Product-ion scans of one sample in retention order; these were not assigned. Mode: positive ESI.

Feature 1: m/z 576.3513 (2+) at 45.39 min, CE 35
{"ms2": [[231.144,5],[410.376,2],[432.899,2],[441.285,8],[442.325,3],[461.327,14],[461.960,9],[503.909,12],[504.651,12],[511.248,2],[517.872,100],[518.551,97],[567.414,12],[568.046,10],[711.492,18],[712.630,8],[742.620,2],[898.737,2],[921.624,29],[922.642,14],[923.716,5]]}

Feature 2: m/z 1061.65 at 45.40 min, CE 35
{"ms2": [[599.630,10],[675.670,12],[694.740,31],[864.717,100],[1017.656,14],[1035.749,85],[1043.651,97]]}

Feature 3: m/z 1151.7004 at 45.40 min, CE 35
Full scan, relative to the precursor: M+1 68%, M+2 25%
{"ms2": [[393.432,2],[410.381,7],[441.279,3],[450.533,2],[467.334,4],[512.340,2],[597.365,2],[625.439,7],[666.491,12],[683.568,4],[694.451,8],[711.562,7],[742.339,3],[876.543,13],[881.718,11],[893.598,5],[898.639,8],[904.544,12],[921.625,10],[939.614,3],[989.659,11],[997.605,3],[1006.694,28],[1017.562,12],[1018.508,2],[1034.658,37],[1035.663,5],[1052.690,100],[1091.609,4],[1116.095,2],[1116.728,6],[1117.655,5],[1133.752,62],[1134.727,50]]}

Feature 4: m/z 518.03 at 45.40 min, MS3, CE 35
{"ms2": [[211.028,4],[324.284,2],[376.424,3],[384.402,2],[396.417,3],[410.411,4],[432.917,8],[441.352,2],[447.633,12],[452.459,3],[461.420,87],[468.384,9],[469.431,2],[485.312,2],[494.915,2],[504.059,100],[505.072,5],[509.160,5]]}

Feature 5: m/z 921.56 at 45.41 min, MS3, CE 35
{"ms2": [[792.440,3],[876.638,4],[893.679,100],[904.482,4]]}

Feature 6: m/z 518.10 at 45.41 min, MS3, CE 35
{"ms2": [[211.054,5],[324.035,3],[367.570,3],[405.044,5],[410.442,4],[419.561,3],[432.963,5],[441.025,3],[447.346,11],[461.492,73],[468.393,6],[484.415,2],[504.101,100],[505.180,2]]}

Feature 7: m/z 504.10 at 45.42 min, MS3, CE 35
{"ms2": [[183.336,3],[200.180,4],[211.187,7],[223.042,12],[262.913,9],[339.476,6],[384.724,6],[390.700,23],[404.795,7],[418.684,26],[426.496,2],[430.524,6],[435.116,2],[439.258,66],[447.213,24],[447.826,23],[459.173,4],[461.331,44],[461.990,11],[468.497,2],[481.916,19],[495.276,100],[495.920,30]]}

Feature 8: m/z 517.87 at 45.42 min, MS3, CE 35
{"ms2": [[211.043,3],[324.087,2],[367.317,3],[410.297,4],[418.919,5],[433.143,6],[441.116,2],[447.296,11],[447.968,4],[452.201,3],[458.370,3],[461.472,83],[468.572,6],[469.473,4],[495.603,6],[504.101,100],[505.257,2],[508.916,6]]}

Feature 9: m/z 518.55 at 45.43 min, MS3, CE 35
{"ms2": [[183.183,3],[211.142,6],[302.214,3],[368.132,3],[396.139,2],[410.307,5],[419.035,4],[427.003,2],[433.212,8],[441.642,3],[444.105,2],[447.510,11],[448.230,2],[458.177,2],[461.503,92],[462.506,7],[463.454,3],[466.837,2],[468.439,5],[469.728,3],[495.629,4],[503.912,100],[504.648,54],[508.949,3],[509.873,3]]}

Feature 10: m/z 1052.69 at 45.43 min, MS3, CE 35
{"ms2": [[393.278,2],[410.353,9],[467.391,6],[492.532,2],[500.177,3],[512.260,2],[530.363,3],[597.555,4],[625.125,3],[643.378,3],[651.968,3],[666.652,8],[669.175,3],[683.547,5],[694.321,6],[711.599,14],[765.532,2],[782.546,8],[799.434,8],[800.220,3],[826.657,5],[876.578,8],[893.631,18],[898.618,4],[904.628,10],[921.469,24],[922.528,7],[939.724,100],[989.947,2],[990.674,4],[1006.707,4],[1008.420,3],[1017.604,3],[1018.540,9],[1034.699,37],[1035.771,44]]}

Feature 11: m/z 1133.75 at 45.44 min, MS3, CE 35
{"ms2": [[607.238,2],[625.581,2],[651.231,2],[676.250,3],[694.567,3],[724.480,3],[753.520,3],[799.456,8],[825.614,3],[881.595,21],[898.617,100],[962.886,6],[988.739,7],[999.686,3],[1016.639,8],[1034.569,25],[1064.738,3],[1081.787,3],[1106.010,7],[1115.878,2],[1116.661,10]]}

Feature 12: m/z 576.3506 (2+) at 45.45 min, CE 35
{"ms2": [[231.094,2],[441.330,7],[461.501,14],[504.077,14],[518.030,100],[553.409,3],[567.605,7],[711.488,14],[712.538,4],[921.631,22],[922.628,6]]}

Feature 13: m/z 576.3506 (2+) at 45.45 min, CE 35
{"ms2": [[231.188,2],[441.259,5],[461.371,10],[462.032,3],[503.829,9],[504.620,7],[518.042,100],[519.123,5],[567.555,8],[711.496,12],[712.503,4],[921.610,17],[922.633,8]]}

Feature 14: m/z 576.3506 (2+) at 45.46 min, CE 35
{"ms2": [[441.359,6],[461.545,12],[504.112,12],[518.102,100],[519.008,11],[567.579,8],[711.432,12],[712.573,5],[921.626,15],[922.672,9],[923.702,3]]}

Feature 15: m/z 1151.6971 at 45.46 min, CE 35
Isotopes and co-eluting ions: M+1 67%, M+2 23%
{"ms2": [[410.366,8],[441.417,2],[467.431,4],[512.399,4],[597.387,2],[625.331,6],[666.456,11],[683.632,5],[685.466,2],[694.569,11],[711.494,8],[742.393,5],[876.711,14],[881.675,13],[893.653,6],[898.765,10],[904.578,11],[905.448,2],[920.754,3],[921.650,10],[989.119,2],[989.765,7],[997.726,5],[1006.683,33],[1017.617,15],[1034.694,40],[1035.596,4],[1052.687,100],[1089.662,2],[1091.682,2],[1094.782,2],[1105.757,3],[1116.781,8],[1117.676,3],[1133.717,51],[1134.739,65]]}

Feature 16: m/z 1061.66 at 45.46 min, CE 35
{"ms2": [[552.980,15],[685.077,12],[707.844,11],[737.292,14],[751.126,14],[811.446,6],[1020.519,100],[1030.737,18],[1047.407,21]]}

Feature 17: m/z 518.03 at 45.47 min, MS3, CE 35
{"ms2": [[211.102,2],[376.526,4],[381.332,3],[395.865,3],[405.182,5],[410.561,5],[412.996,2],[432.822,4],[440.913,3],[447.203,5],[461.416,60],[469.377,2],[495.675,2],[504.037,100],[509.000,5]]}

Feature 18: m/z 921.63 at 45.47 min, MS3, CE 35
{"ms2": [[792.484,2],[808.566,3],[860.700,5],[876.627,7],[893.712,100],[903.395,3],[904.591,6]]}

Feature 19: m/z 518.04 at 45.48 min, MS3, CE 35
{"ms2": [[211.100,4],[324.328,2],[404.828,4],[410.445,4],[418.948,3],[419.993,4],[432.847,4],[433.472,3],[441.027,3],[447.321,8],[455.234,2],[461.453,70],[468.481,4],[495.613,3],[504.084,100],[508.966,4]]}

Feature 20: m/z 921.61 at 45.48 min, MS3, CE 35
{"ms2": [[410.469,3],[851.586,2],[876.813,2],[893.603,100],[894.682,4],[903.926,5],[904.639,5]]}

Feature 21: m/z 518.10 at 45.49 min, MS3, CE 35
{"ms2": [[211.002,3],[302.300,2],[367.503,3],[405.315,2],[410.357,4],[418.963,3],[432.989,5],[440.430,3],[447.528,12],[461.499,61],[462.523,2],[468.451,5],[495.669,3],[504.128,100],[509.190,3]]}

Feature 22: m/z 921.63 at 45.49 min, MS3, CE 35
{"ms2": [[711.725,5],[792.594,4],[848.417,3],[876.647,4],[893.675,100],[904.578,4]]}

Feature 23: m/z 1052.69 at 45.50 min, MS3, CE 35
{"ms2": [[309.349,3],[310.889,3],[400.413,3],[410.282,12],[479.135,5],[505.351,5],[597.413,4],[643.434,16],[666.437,12],[669.771,3],[683.863,4],[686.442,3],[694.614,6],[763.005,4],[765.001,8],[782.607,10],[799.593,6],[808.720,3],[809.428,5],[822.993,4],[876.466,6],[893.608,11],[904.538,11],[905.383,3],[921.504,17],[922.681,3],[939.141,8],[939.762,100],[990.952,4],[992.065,4],[992.987,9],[1006.671,3],[1017.831,14],[1018.931,5],[1034.876,81],[1035.740,40]]}

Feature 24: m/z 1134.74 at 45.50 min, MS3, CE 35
{"ms2": [[392.877,30],[433.297,7],[451.377,9],[512.413,8],[625.282,8],[649.396,9],[665.703,10],[676.486,11],[677.607,10],[685.453,15],[694.475,27],[811.858,11],[859.614,10],[876.553,42],[881.788,23],[886.993,8],[898.752,94],[904.693,59],[921.188,11],[938.621,22],[962.724,11],[977.328,9],[988.566,15],[989.711,38],[1000.791,16],[1016.857,30],[1017.651,100],[1035.727,53],[1047.743,18],[1089.653,35],[1099.601,13],[1105.728,9],[1106.781,23],[1116.035,29],[1117.027,64],[1117.965,11]]}

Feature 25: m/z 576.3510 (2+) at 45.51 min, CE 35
{"ms2": [[231.044,2],[441.239,5],[442.239,2],[461.326,8],[462.023,6],[504.099,11],[505.064,2],[518.102,100],[519.018,13],[567.389,6],[568.050,5],[711.470,12],[712.555,6],[921.572,16],[922.639,9],[923.594,3]]}

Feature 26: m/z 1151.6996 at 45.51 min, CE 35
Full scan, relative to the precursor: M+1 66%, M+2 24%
{"ms2": [[410.372,7],[441.429,3],[467.456,3],[512.399,4],[597.418,4],[625.537,6],[666.423,13],[683.546,4],[693.988,2],[694.620,7],[711.567,7],[724.522,2],[729.616,3],[742.564,4],[876.709,14],[881.645,10],[893.684,7],[898.766,11],[904.640,10],[920.931,5],[921.610,9],[939.894,4],[989.660,13],[997.695,5],[1006.710,33],[1016.935,2],[1017.709,11],[1034.698,36],[1035.770,6],[1052.663,100],[1091.714,6],[1105.267,2],[1116.783,7],[1117.605,3],[1133.761,61],[1134.708,50]]}

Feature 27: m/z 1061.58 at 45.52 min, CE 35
{"ms2": [[540.869,17],[543.055,27],[583.450,16],[620.516,49],[652.387,14],[662.674,44],[700.330,26],[882.879,42],[947.851,44],[969.096,69],[995.291,100],[999.165,40],[1030.346,18],[1043.520,32],[1044.681,11]]}

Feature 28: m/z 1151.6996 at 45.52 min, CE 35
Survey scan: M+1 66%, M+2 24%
{"ms2": [[410.281,12],[441.440,5],[467.424,5],[512.460,6],[625.491,11],[666.513,13],[694.533,10],[711.553,8],[742.420,5],[876.569,13],[877.710,7],[881.678,13],[882.652,7],[893.761,8],[898.693,10],[899.777,7],[904.718,12],[921.668,14],[922.724,7],[989.625,13],[990.682,6],[997.792,7],[1006.726,35],[1007.763,14],[1017.660,12],[1018.680,11],[1034.745,42],[1035.712,23],[1052.737,100],[1053.790,58],[1091.759,5],[1116.689,8],[1117.695,9],[1133.782,56],[1134.730,97],[1135.783,35]]}

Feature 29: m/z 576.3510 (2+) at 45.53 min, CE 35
{"ms2": [[441.336,3],[442.316,3],[461.883,10],[504.482,13],[518.459,100],[519.494,7],[567.977,9],[711.601,6],[712.509,10],[921.657,5],[922.609,14],[923.638,6]]}

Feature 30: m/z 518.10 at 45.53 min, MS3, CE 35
{"ms2": [[211.167,3],[410.269,4],[432.928,4],[441.122,2],[447.812,6],[461.512,54],[468.470,9],[469.544,2],[495.452,5],[504.083,100],[509.180,5]]}

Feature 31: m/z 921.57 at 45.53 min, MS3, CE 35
{"ms2": [[694.977,3],[711.648,2],[808.838,4],[893.675,100],[904.648,4]]}

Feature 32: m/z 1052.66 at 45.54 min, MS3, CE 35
{"ms2": [[342.196,3],[410.460,16],[467.542,5],[485.249,3],[512.340,3],[564.343,3],[625.780,3],[643.472,3],[651.533,8],[666.493,13],[669.482,6],[683.731,8],[694.480,6],[711.582,19],[729.312,3],[764.134,5],[765.484,3],[782.705,5],[791.738,6],[799.667,16],[808.180,4],[819.546,3],[826.646,4],[876.811,7],[893.718,22],[904.790,10],[905.645,4],[921.743,26],[922.802,6],[939.723,100],[964.470,3],[995.613,6],[1017.669,3],[1018.718,7],[1034.672,52],[1035.743,35]]}

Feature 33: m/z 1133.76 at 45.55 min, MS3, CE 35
{"ms2": [[301.727,3],[441.514,5],[458.588,3],[500.437,2],[568.557,2],[609.946,2],[625.730,2],[665.800,2],[676.396,6],[724.726,3],[753.663,5],[781.518,6],[782.661,3],[838.618,5],[864.652,3],[875.583,7],[881.702,29],[885.486,2],[893.517,3],[898.741,100],[903.492,6],[962.667,5],[986.462,3],[988.734,13],[990.747,2],[999.734,2],[1006.379,3],[1016.558,8],[1034.712,43],[1064.883,4],[1087.673,2],[1100.075,3],[1116.487,21]]}

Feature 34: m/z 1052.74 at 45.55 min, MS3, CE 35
{"ms2": [[311.412,3],[393.363,4],[410.192,4],[413.388,3],[442.228,3],[461.308,3],[467.559,5],[490.626,3],[648.787,3],[665.928,4],[666.581,9],[682.240,3],[683.330,4],[684.280,3],[694.358,20],[765.706,5],[782.626,6],[799.689,7],[859.059,3],[876.668,6],[878.266,2],[888.670,4],[893.671,15],[894.558,6],[904.643,14],[921.560,21],[922.807,5],[939.626,100],[940.560,7],[965.828,2],[990.761,3],[1006.821,6],[1017.668,6],[1018.629,4],[1034.921,30],[1035.886,29]]}

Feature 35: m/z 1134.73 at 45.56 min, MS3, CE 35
{"ms2": [[393.220,9],[433.349,9],[540.237,12],[625.422,27],[652.518,9],[676.717,9],[685.781,13],[694.536,34],[742.674,11],[753.510,10],[799.627,29],[826.653,9],[858.752,9],[860.419,12],[862.708,9],[865.713,8],[876.790,10],[881.597,19],[882.638,29],[898.600,100],[899.201,20],[899.817,71],[904.572,34],[938.757,20],[964.155,13],[989.831,37],[1004.505,10],[1017.518,87],[1018.252,11],[1034.178,12],[1034.954,14],[1035.659,52],[1105.877,13],[1106.546,16],[1116.538,46],[1117.733,47]]}

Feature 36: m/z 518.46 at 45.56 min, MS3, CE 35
{"ms2": [[211.102,3],[302.241,2],[324.307,2],[367.495,3],[382.308,3],[384.957,3],[396.252,2],[405.547,3],[411.719,3],[433.415,6],[441.007,7],[444.832,2],[447.627,9],[458.367,3],[461.980,76],[468.587,5],[484.503,2],[504.423,100],[505.055,20]]}

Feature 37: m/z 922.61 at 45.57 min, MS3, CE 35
{"ms2": [[793.636,2],[809.521,3],[877.410,5],[894.016,15],[894.626,100],[904.645,3],[905.661,9]]}

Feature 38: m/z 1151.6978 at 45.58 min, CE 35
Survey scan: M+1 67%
{"ms2": [[410.300,10],[441.291,7],[625.593,6],[666.482,14],[683.500,6],[694.405,11],[695.439,5],[711.540,10],[742.400,6],[876.608,14],[877.744,6],[881.615,13],[882.640,6],[893.496,7],[898.663,12],[899.814,5],[904.616,11],[905.616,8],[921.596,15],[922.664,6],[989.729,13],[990.770,5],[997.809,6],[1006.673,31],[1007.779,17],[1017.631,9],[1018.694,8],[1034.643,41],[1035.781,22],[1052.723,100],[1053.722,58],[1116.836,6],[1117.655,9],[1133.885,75],[1134.806,82],[1135.891,34]]}

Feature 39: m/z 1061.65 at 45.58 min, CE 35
{"ms2": [[492.198,10],[584.508,9],[649.600,26],[686.123,14],[759.529,10],[800.031,16],[888.193,40],[905.915,14],[988.299,46],[991.188,29],[998.545,10],[1013.428,48],[1021.003,100],[1033.994,20],[1044.468,37]]}

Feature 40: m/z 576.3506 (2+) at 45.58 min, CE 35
{"ms2": [[441.291,4],[442.320,4],[448.129,2],[461.748,12],[462.590,6],[504.395,13],[505.164,3],[518.313,100],[518.977,35],[520.215,2],[553.959,2],[567.943,9],[711.435,6],[712.508,9],[713.512,3],[921.582,4],[922.605,22],[923.651,7]]}

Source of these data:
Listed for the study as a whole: food metagenome, blank sample
Instrument: LTQ-FT (Thermo Fisher Scientific)
Sample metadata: organism: food metagenome; food: Yogurt
Project: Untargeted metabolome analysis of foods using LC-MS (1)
